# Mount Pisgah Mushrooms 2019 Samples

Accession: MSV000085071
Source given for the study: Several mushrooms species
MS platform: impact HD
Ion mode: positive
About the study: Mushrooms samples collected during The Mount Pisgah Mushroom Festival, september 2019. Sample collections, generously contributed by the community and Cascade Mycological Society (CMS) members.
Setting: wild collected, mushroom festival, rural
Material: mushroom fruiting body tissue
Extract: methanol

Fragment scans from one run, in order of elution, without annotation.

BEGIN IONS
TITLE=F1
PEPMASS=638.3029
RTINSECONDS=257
155.0491 100
367.1290 95
281.0874 89
453.1691 61
385.1400 59
471.1800 38
539.2091 38
299.0996 34
557.2191 32
195.0451 28
173.0613 23
259.1036 20
241.0920 18
213.0571 15
END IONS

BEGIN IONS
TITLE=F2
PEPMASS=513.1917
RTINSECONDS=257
513.1914 100
281.0874 87
367.1288 51
341.1118 38
195.0450 37
255.0702 35
427.1523 24
453.1690 22
282.0908 12
368.1308 10
342.1147 7
169.0282 6
428.1551 6
454.1707 5
END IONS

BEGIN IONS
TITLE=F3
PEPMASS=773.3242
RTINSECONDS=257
773.3240 100
453.1695 18
367.1289 14
281.0876 11
539.2086 10
429.1676 10
515.2108 7
771.3038 7
625.2413 6
343.1276 5
687.2825 5
601.2464 4
195.0439 4
257.0862 4
END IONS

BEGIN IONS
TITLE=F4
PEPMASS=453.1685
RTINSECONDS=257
281.0875 100
453.1685 67
367.1278 53
195.0452 38
282.0906 15
368.1316 11
196.0487 4
END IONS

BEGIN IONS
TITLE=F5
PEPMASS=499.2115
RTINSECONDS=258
499.2114 100
309.1201 61
299.0988 42
395.1609 37
223.0780 26
195.0448 19
213.0567 18
385.1396 17
281.0871 14
310.1237 10
396.1639 8
300.1027 6
386.1435 4
224.0819 3
END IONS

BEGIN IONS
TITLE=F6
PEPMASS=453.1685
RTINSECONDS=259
281.0873 100
195.0446 50
367.1273 50
453.1682 45
282.0900 12
368.1311 12
196.0485 6
299.1011 3
283.0927 3
END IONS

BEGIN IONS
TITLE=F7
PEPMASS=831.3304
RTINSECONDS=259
831.3298 100
555.2034 6
453.1687 6
281.0871 6
469.1639 6
487.1753 5
367.1281 5
641.2430 5
573.2138 4
659.2524 4
727.2812 4
471.1794 4
383.1248 4
745.2914 3
END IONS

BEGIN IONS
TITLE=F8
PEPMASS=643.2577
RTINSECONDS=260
641.2420 100
643.2569 71
367.1287 54
281.0877 53
453.1689 35
539.2084 22
195.0452 19
383.1241 18
385.1398 14
297.0830 13
469.1639 12
557.2185 11
555.2034 10
368.1320 10
END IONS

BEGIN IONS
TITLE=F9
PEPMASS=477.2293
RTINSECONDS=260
155.0489 100
69.0027 65
87.0158 44
173.0609 35
115.0499 29
133.0621 19
219.1068 11
156.0523 10
73.0347 7
201.0944 4
241.0958 4
105.0287 4
259.1087 3
131.0464 3
END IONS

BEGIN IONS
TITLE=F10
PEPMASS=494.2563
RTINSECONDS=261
309.1198 100
155.0488 73
299.0984 71
395.1599 53
223.0779 42
195.0444 39
213.0566 34
69.0027 34
385.1386 33
281.0876 24
173.0614 15
87.0157 15
115.0507 9
133.0627 9
END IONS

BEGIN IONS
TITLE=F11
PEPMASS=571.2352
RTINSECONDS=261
571.2353 100
295.1041 35
381.1450 33
299.0991 24
385.1399 24
467.1848 22
281.0878 21
195.0450 13
209.0620 11
213.0571 10
471.1797 10
382.1486 7
468.1884 6
296.1077 5
END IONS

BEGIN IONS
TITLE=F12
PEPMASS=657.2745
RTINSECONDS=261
657.2739 100
381.1450 19
281.0876 18
367.1291 15
295.1041 15
467.1860 14
399.1565 13
553.2241 11
485.1967 9
155.0490 9
571.2358 9
385.1400 8
299.0986 8
453.1697 7
END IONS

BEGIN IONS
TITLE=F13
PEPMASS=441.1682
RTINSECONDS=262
441.1679 100
295.1038 86
255.0701 59
381.1447 43
209.0616 42
341.1117 26
195.0450 25
281.0875 18
296.1076 13
169.0271 10
382.1482 9
256.0734 7
342.1154 5
210.0653 4
END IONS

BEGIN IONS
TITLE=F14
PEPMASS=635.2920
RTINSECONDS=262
155.0491 100
173.0613 24
69.0028 18
169.0660 16
259.1039 13
241.0925 12
156.0526 10
87.0155 8
83.0203 7
86.0680 6
101.0328 5
191.0736 5
345.1446 5
277.1158 4
END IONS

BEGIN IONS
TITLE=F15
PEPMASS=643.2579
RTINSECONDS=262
643.2579 100
373.1251 45
281.0877 42
367.1279 40
244.0635 32
453.1694 27
210.0479 26
330.1049 23
385.1397 21
287.0848 19
176.0322 16
299.0989 15
195.0445 14
278.0788 14
END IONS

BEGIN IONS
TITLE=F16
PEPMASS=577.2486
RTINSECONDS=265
155.0491 100
69.0028 35
129.0311 13
156.0529 9
215.0752 8
173.0611 5
87.0157 3
241.0921 3
END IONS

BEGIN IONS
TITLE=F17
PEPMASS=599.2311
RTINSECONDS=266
599.2310 100
281.0877 53
367.1288 48
341.1121 29
453.1687 27
195.0450 21
427.1519 20
513.1921 15
255.0704 15
539.2087 14
368.1322 9
282.0909 8
454.1721 6
342.1149 5
END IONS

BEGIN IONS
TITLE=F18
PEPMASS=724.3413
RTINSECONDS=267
155.0491 100
367.1286 84
453.1688 75
281.0877 68
539.2082 52
385.1402 48
471.1799 46
625.2472 36
557.2197 31
643.2579 29
241.0925 23
299.0993 20
173.0610 19
195.0453 18
END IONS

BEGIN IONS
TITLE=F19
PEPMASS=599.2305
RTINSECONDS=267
599.2303 100
281.0874 52
367.1288 46
341.1116 28
453.1685 25
427.1522 19
195.0449 17
513.1903 16
255.0701 15
539.2083 14
368.1316 9
282.0913 7
454.1715 6
428.1552 4
END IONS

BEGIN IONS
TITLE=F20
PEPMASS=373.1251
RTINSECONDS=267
247.0343 100
142.0163 93
315.0639 91
176.0321 82
229.0231 69
210.0478 64
167.0266 61
133.0101 59
333.0761 51
244.0632 44
265.0468 37
142.9793 30
201.0419 29
297.0524 29
END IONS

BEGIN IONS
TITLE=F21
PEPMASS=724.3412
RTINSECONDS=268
155.0490 100
367.1287 88
453.1685 81
281.0875 73
539.2082 56
471.1799 50
385.1397 46
625.2468 37
557.2188 31
643.2576 29
299.0992 25
241.0925 21
195.0446 20
173.0613 18
END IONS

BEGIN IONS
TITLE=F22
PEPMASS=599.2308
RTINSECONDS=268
599.2305 100
281.0873 50
367.1280 45
341.1114 28
453.1683 27
195.0450 19
427.1513 19
255.0701 15
539.2079 15
513.1911 14
368.1311 8
282.0903 6
454.1733 6
342.1144 5
END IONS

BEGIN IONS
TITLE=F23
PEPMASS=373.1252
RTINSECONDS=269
247.0346 100
315.0648 95
142.0163 87
176.0319 82
229.0233 70
210.0469 63
333.0754 58
167.0259 55
133.0102 45
244.0625 44
142.9788 42
201.0421 34
297.0522 31
265.0464 29
END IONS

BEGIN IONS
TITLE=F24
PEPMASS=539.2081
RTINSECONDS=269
281.0874 100
539.2078 66
367.1285 65
195.0450 39
453.1688 37
282.0909 15
368.1319 14
454.1731 9
196.0483 4
END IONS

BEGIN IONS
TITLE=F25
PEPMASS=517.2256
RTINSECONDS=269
155.0491 100
69.0029 69
156.0520 11
173.0605 8
86.0684 8
453.1681 7
87.0155 6
281.0869 5
315.0652 4
241.0913 4
514.2284 4
282.0915 3
END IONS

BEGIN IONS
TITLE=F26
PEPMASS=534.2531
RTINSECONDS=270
281.0878 100
367.1283 72
155.0492 43
195.0452 40
453.1693 40
69.0025 16
END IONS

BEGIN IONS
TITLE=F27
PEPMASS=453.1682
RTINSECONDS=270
453.1685 100
281.0876 67
367.1287 37
195.0450 27
282.0912 11
368.1321 8
196.0486 3
END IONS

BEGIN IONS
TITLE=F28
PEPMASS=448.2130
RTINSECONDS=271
281.0874 100
155.0491 53
367.1284 53
195.0447 44
69.0027 21
173.0612 8
87.0155 6
156.0533 6
241.0912 5
END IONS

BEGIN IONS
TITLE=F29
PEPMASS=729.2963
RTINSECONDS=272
727.2811 100
729.2950 43
367.1287 30
281.0876 27
453.1690 26
539.2084 17
383.1244 13
469.1646 12
625.2477 12
195.0452 8
555.2043 8
297.0834 7
641.2439 7
454.1726 6
END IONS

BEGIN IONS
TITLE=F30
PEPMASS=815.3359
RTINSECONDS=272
815.3362 100
453.1694 14
367.1292 12
539.2090 11
471.1807 9
281.0880 9
625.2481 8
557.2197 8
711.2866 5
385.1404 5
643.2589 5
729.2971 4
454.1726 3
540.2129 3
END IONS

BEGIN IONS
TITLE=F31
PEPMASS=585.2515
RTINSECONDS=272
585.2513 100
309.1206 37
395.1614 31
385.1400 24
281.0876 21
299.0993 21
481.2013 21
223.0786 13
195.0451 13
471.1804 11
213.0569 10
396.1649 7
310.1238 6
482.2047 6
END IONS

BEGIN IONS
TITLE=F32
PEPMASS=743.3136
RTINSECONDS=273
743.3129 100
367.1293 15
453.1684 15
155.0492 15
281.0880 14
485.1974 10
539.2076 9
399.1573 8
571.2361 6
657.2749 6
467.1852 6
381.1451 6
195.0447 5
553.2258 5
END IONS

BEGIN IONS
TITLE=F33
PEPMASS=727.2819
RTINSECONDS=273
155.0490 100
727.2809 99
367.1298 89
281.0875 83
453.1680 64
539.2104 46
385.1401 44
471.1815 35
625.2442 35
156.0521 27
195.0438 26
454.1717 23
557.2192 21
643.2583 21
END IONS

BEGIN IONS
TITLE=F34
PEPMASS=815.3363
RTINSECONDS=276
815.3354 100
453.1689 13
367.1291 11
539.2090 10
281.0880 8
471.1803 8
625.2473 7
557.2186 6
385.1402 5
711.2857 5
643.2571 4
729.2983 4
454.1712 3
540.2116 3
END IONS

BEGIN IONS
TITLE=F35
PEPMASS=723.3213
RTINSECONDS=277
155.0491 100
215.0750 18
69.0029 12
156.0524 9
129.0310 8
241.0920 7
301.1159 6
173.0611 5
259.1037 5
345.1445 3
END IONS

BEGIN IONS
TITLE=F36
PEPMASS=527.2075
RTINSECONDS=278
527.2071 100
295.1038 69
381.1444 46
341.1119 39
281.0875 37
255.0703 32
467.1841 28
195.0446 26
209.0618 25
427.1513 15
296.1068 11
382.1474 11
367.1283 8
342.1154 7
END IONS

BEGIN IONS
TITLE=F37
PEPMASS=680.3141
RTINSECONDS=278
367.1287 100
281.0875 93
155.0490 91
453.1692 76
427.1521 49
539.2081 46
341.1113 41
513.1921 32
195.0452 31
625.2476 31
599.2311 29
255.0696 21
215.0744 15
69.0028 12
END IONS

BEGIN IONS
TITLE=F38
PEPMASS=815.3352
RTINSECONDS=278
815.3349 100
453.1686 14
367.1287 13
539.2083 11
281.0874 9
471.1801 9
625.2477 7
557.2191 7
385.1399 5
711.2862 5
643.2602 4
729.2968 4
299.0993 3
454.1722 3
END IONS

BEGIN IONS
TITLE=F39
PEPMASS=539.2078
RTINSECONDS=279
539.2078 100
281.0873 65
367.1285 45
453.1684 26
195.0450 23
282.0909 9
368.1320 9
454.1725 6
196.0484 2
END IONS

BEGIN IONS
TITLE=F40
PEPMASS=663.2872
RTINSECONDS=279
155.0490 100
69.0027 21
215.0748 11
156.0526 11
129.0310 10
241.0926 5
173.0612 4
END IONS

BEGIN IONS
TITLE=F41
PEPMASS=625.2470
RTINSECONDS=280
625.2469 100
367.1282 65
281.0874 58
453.1687 40
539.2081 29
622.0292 21
195.0450 19
368.1318 13
454.1722 10
282.0910 9
540.2112 8
623.0330 5
540.0037 3
196.0484 2
END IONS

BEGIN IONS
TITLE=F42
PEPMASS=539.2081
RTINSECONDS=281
539.2076 100
281.0874 56
367.1283 41
453.1687 25
195.0448 21
368.1313 9
282.0899 8
454.1717 5
196.0497 2
END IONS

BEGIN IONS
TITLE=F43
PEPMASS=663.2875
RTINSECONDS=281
155.0489 100
69.0026 20
156.0525 11
215.0751 11
129.0304 9
173.0613 5
241.0919 4
END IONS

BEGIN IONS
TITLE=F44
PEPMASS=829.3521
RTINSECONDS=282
829.3508 100
467.1852 8
553.2242 8
367.1289 7
639.2632 7
453.1699 6
381.1455 6
281.0880 5
485.1958 5
725.3036 5
571.2351 5
295.1048 4
471.1796 4
657.2750 4
END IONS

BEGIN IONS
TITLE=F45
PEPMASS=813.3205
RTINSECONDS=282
813.3195 100
453.1690 28
367.1287 28
539.2086 22
281.0876 22
625.2483 15
155.0493 15
469.1641 13
711.2879 12
555.2036 9
383.1254 8
471.1792 7
540.2104 7
454.1743 6
END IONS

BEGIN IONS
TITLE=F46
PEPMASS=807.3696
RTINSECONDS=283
155.0490 100
241.0921 18
173.0612 17
169.0658 14
259.1041 13
69.0031 11
345.1464 9
156.0525 9
327.1344 5
255.1094 5
277.1159 4
431.1859 3
END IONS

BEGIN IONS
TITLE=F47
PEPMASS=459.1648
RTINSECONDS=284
315.0647 100
244.0634 60
210.0480 52
401.1052 51
247.0347 50
176.0322 47
333.0758 46
278.0781 34
229.0235 34
167.0262 32
297.0534 31
142.0166 27
201.0424 26
321.0994 23
END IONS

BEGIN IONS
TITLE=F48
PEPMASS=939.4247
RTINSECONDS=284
155.0488 100
241.0925 32
259.1038 19
345.1446 17
173.0611 15
327.1336 13
431.1855 10
156.0526 9
69.0027 5
517.2232 5
242.0963 5
363.1599 4
413.1738 4
346.1483 3
END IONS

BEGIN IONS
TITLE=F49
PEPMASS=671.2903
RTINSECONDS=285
671.2902 100
395.1615 27
281.0878 20
309.1209 19
385.1404 19
481.2010 18
471.1803 15
567.2404 14
299.0995 11
367.1291 10
195.0454 8
223.0787 7
557.2198 7
482.2050 5
END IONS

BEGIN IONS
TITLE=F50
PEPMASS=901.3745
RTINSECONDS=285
901.3737 100
539.2113 9
453.1690 9
367.1292 8
155.0488 6
557.2193 6
625.2505 6
471.1825 5
281.0882 4
711.2883 4
643.2523 4
797.3240 4
729.2989 3
385.1425 3
END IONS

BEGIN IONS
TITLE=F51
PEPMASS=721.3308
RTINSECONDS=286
155.0490 100
173.0616 16
69.0028 15
241.0926 15
156.0524 9
259.1046 9
345.1454 6
87.0156 5
205.0896 4
END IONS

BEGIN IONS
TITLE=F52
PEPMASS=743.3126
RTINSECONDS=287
743.3126 100
155.0488 45
381.1443 17
467.1859 17
281.0874 14
385.1405 13
471.1810 12
553.2254 12
367.1289 10
69.0027 10
295.1050 9
639.2617 9
557.2179 7
299.0993 6
END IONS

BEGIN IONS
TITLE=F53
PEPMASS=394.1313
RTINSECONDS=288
315.0651 100
176.0323 82
247.0342 72
167.0260 70
289.0472 56
229.0228 52
210.0473 48
297.0542 46
163.0239 41
244.0629 38
154.0173 37
142.9792 36
201.0420 35
333.0756 33
END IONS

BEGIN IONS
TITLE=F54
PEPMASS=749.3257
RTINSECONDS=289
155.0489 100
215.0745 16
69.0027 13
156.0523 10
129.0310 9
241.0920 6
301.1171 5
173.0608 3
259.1036 3
END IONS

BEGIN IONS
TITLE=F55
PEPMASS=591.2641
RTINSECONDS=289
155.0489 100
69.0027 38
129.0306 15
156.0522 10
215.0742 10
101.0324 4
END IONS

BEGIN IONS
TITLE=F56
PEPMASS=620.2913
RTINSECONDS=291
367.1284 100
281.0876 85
155.0490 70
453.1687 63
540.0038 54
539.2078 40
195.0449 28
477.9874 19
558.0150 16
241.0919 12
393.9626 11
475.9903 11
69.0026 9
455.9812 9
END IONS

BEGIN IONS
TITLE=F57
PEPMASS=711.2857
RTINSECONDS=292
711.2859 100
367.1284 50
453.1687 44
281.0869 35
539.2082 27
625.2469 20
195.0447 13
454.1721 12
368.1315 10
540.2109 8
626.2529 6
282.0929 5
155.0492 5
455.1742 2
END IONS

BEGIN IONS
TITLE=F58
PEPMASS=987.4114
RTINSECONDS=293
987.4114 100
539.2078 6
625.2462 6
711.2858 4
155.0489 4
557.2194 4
453.1702 4
367.1297 4
643.2581 3
797.3226 3
471.1773 3
281.0898 3
883.3597 2
729.3013 2
END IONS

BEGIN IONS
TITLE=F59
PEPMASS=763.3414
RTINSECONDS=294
155.0489 100
169.0661 27
69.0027 14
215.0744 13
83.0200 11
156.0526 11
129.0307 10
173.0609 7
760.3389 6
241.0921 6
259.1037 4
301.1155 4
229.0922 3
END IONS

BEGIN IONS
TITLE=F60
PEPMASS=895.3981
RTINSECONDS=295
155.0490 100
215.0750 23
301.1168 13
241.0924 12
156.0527 9
69.0027 7
129.0309 6
387.1573 6
327.1344 5
259.1039 5
345.1455 5
173.0612 4
END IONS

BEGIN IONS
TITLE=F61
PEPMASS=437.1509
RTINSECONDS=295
315.0648 100
297.0529 42
176.0325 42
247.0345 42
210.0483 41
244.0630 40
167.0267 38
401.1058 37
278.0785 34
333.0760 32
201.0417 30
289.0479 29
229.0232 29
321.0989 23
END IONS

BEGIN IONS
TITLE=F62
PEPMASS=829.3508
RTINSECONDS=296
829.3509 100
155.0490 13
467.1845 12
553.2245 10
471.1801 9
639.2626 8
381.1447 8
281.0876 8
367.1286 8
557.2195 7
725.3027 6
385.1400 5
643.2584 5
453.1688 4
END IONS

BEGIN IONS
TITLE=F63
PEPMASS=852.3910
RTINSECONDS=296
155.0490 100
453.1687 62
539.2079 54
367.1282 53
625.2471 40
281.0878 36
513.1926 35
427.1520 28
599.2315 28
711.2849 27
215.0748 21
685.2693 18
771.3082 17
797.3234 17
END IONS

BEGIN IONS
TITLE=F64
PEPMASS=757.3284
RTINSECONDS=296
757.3278 100
391.2389 99
392.2433 19
481.2008 16
395.1613 15
281.0873 13
385.1389 10
471.1798 10
567.2385 10
367.1272 8
309.1201 7
653.2763 7
299.1000 6
557.2186 6
END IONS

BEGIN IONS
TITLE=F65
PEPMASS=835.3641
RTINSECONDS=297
155.0489 100
215.0747 21
156.0526 11
69.0027 9
301.1160 9
241.0923 8
129.0311 6
173.0612 4
259.1042 3
345.1458 3
END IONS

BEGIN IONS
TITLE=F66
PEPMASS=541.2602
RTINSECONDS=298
541.2592 100
351.1690 74
281.0873 48
299.0989 45
539.2065 43
437.2085 42
195.0451 37
385.1364 33
265.1276 28
315.0638 25
213.0585 24
401.1102 18
247.0346 15
352.1732 13
END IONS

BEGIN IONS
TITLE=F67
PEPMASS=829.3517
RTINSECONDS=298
829.3494 100
155.0488 47
467.1856 13
553.2227 10
281.0896 9
471.1851 8
639.2625 8
381.1465 7
367.1306 6
69.0020 6
385.1378 6
725.3007 5
557.2236 5
453.1676 5
END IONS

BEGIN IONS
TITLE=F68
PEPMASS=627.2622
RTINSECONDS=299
627.2621 100
395.1602 33
309.1203 30
281.0874 27
341.1113 22
481.2003 22
427.1515 19
567.2402 14
195.0447 12
255.0698 12
367.1281 12
223.0786 11
513.1912 8
396.1642 7
END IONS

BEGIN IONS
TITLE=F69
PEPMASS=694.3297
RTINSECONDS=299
381.1447 100
467.1848 88
281.0875 80
155.0489 77
427.1520 63
553.2234 57
295.1040 56
367.1281 54
341.1113 49
513.1912 43
639.2634 42
195.0448 31
255.0700 27
453.1685 24
END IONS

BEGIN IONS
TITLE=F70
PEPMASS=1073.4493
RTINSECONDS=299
1073.4490 100
155.0489 5
539.2047 5
367.1265 5
711.2828 4
625.2462 4
643.2645 4
729.3032 3
797.3246 3
453.1645 3
471.1772 3
815.3354 2
557.2207 2
883.3679 2
END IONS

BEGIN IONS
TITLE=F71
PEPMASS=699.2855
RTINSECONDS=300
699.2850 100
381.1444 29
281.0872 27
467.1847 24
295.1044 19
427.1515 19
367.1282 18
553.2230 16
341.1116 15
513.1918 13
195.0447 11
639.2630 10
255.0703 8
453.1687 7
END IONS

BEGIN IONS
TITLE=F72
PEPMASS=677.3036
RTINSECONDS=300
155.0488 100
69.0027 26
129.0322 15
156.0527 15
215.0749 12
391.2422 8
313.1141 7
674.6051 6
675.6192 5
241.0926 5
385.1407 4
101.0315 3
END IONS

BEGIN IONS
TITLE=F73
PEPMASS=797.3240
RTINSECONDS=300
797.3250 100
367.1286 32
453.1696 31
539.2079 28
281.0869 23
625.2466 15
155.0492 15
711.2853 14
454.1729 7
195.0464 7
368.1313 6
540.2159 6
282.0919 5
122.0722 5
END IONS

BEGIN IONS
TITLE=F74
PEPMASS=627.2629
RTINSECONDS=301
627.2610 100
281.0885 43
625.2461 37
367.1284 34
624.0364 28
395.1598 24
195.0452 19
309.1204 17
481.2004 16
341.1133 15
381.1440 14
427.1494 14
567.2414 12
313.1149 12
END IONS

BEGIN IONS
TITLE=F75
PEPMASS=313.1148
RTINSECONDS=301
313.1143 100
209.0619 65
213.0566 53
95.0572 11
93.0406 8
268.1618 5
148.0904 4
153.0495 4
175.1294 4
END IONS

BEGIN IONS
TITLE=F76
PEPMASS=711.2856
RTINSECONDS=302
711.2857 100
367.1286 13
453.1690 13
281.0878 9
539.2084 8
625.2473 6
368.1324 3
454.1725 3
195.0451 3
540.2119 2
626.2513 2
282.0915 1
455.1750 1
END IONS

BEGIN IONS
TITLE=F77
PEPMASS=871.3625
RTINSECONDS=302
871.3619 100
553.2230 8
467.1838 7
453.1713 5
281.0868 5
367.1294 5
725.3026 5
527.2065 5
639.2639 5
613.2482 5
381.1448 4
539.2106 3
441.1668 3
699.2880 3
END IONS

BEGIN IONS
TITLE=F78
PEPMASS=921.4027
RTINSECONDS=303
155.0491 100
215.0746 22
69.0028 11
301.1162 11
156.0526 9
241.0919 9
918.3969 7
129.0314 5
917.3939 5
387.1582 4
173.0612 4
345.1447 3
259.1041 3
END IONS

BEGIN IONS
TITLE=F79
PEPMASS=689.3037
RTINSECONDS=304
155.0490 100
69.0024 16
241.0917 12
156.0522 11
173.0615 8
686.2752 5
259.1026 4
END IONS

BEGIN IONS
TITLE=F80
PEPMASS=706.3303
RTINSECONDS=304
367.1291 100
453.1679 89
155.0490 74
281.0881 74
539.2083 54
625.2462 44
195.0458 19
241.0923 16
69.0027 9
156.0520 8
259.1029 7
173.0617 6
368.1313 6
454.1705 6
END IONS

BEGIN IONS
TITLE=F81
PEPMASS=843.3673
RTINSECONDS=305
843.3667 100
481.2020 10
395.1592 10
567.2413 10
281.0880 8
653.2794 7
471.1768 7
557.2175 7
739.3137 7
367.1302 6
309.1217 6
453.1678 5
385.1399 5
643.2547 4
END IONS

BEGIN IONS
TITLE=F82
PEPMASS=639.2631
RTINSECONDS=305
639.2625 100
281.0874 60
367.1288 46
453.1664 22
195.0468 19
381.1421 18
407.1610 16
341.1126 14
493.2020 14
385.1411 13
321.1203 12
553.2249 11
467.1867 11
295.1037 11
END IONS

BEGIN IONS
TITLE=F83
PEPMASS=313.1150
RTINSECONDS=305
313.1153 100
209.0620 47
213.0548 28
214.0622 3
77.0090 3
179.1267 3
311.1761 3
97.0338 3
END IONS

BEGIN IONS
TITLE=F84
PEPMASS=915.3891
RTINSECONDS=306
915.3909 100
911.5350 58
912.5372 38
155.0490 34
557.2190 9
471.1755 9
553.2313 8
467.1827 8
367.1295 6
281.0841 6
913.5385 6
643.2733 5
725.3055 5
729.2939 4
END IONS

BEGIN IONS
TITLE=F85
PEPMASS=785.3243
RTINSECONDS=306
785.3232 100
467.1837 12
281.0876 12
381.1443 10
553.2238 9
367.1282 8
513.1912 8
427.1528 8
295.1037 7
639.2607 7
599.2301 6
725.3010 5
341.1110 5
453.1681 4
END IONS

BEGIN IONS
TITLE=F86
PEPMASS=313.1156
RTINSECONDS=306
313.1151 100
209.0622 72
213.0560 34
210.0672 6
81.0419 5
223.0936 5
147.0609 4
83.0592 4
END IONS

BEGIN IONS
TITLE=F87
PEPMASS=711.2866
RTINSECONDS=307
395.1608 100
711.2849 93
481.2003 84
281.0869 79
427.1517 70
367.1277 62
567.2400 62
513.1913 57
309.1196 55
341.1111 48
653.2777 46
155.0488 34
453.1683 34
195.0448 26
END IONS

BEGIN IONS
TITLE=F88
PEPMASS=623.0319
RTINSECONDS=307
623.0329 100
540.0035 85
477.9850 28
558.0144 25
475.9902 21
155.0493 18
393.9648 17
455.9838 17
415.9665 12
331.9447 11
413.9710 11
541.0050 9
351.9493 7
457.9789 7
END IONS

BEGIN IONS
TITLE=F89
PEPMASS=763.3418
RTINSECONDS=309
155.0489 100
69.0024 17
317.1968 13
156.0527 12
215.0748 11
129.0334 11
467.3054 7
241.0937 6
471.1792 5
318.2025 4
339.1837 4
259.1055 4
301.1154 3
END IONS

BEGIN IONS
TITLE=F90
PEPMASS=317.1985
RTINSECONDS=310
317.2004 100
107.0598 20
81.0415 16
147.0936 11
187.1290 10
93.0407 9
315.1223 9
133.0764 9
259.1088 8
119.0643 7
149.1140 6
121.0774 6
95.0582 6
159.0941 6
END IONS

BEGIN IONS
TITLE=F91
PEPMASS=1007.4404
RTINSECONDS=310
155.0490 100
215.0748 25
301.1176 17
241.0918 13
156.0524 10
1003.4312 9
69.0027 7
1004.4393 7
387.1574 5
129.0319 5
327.1332 4
259.1028 4
345.1454 4
END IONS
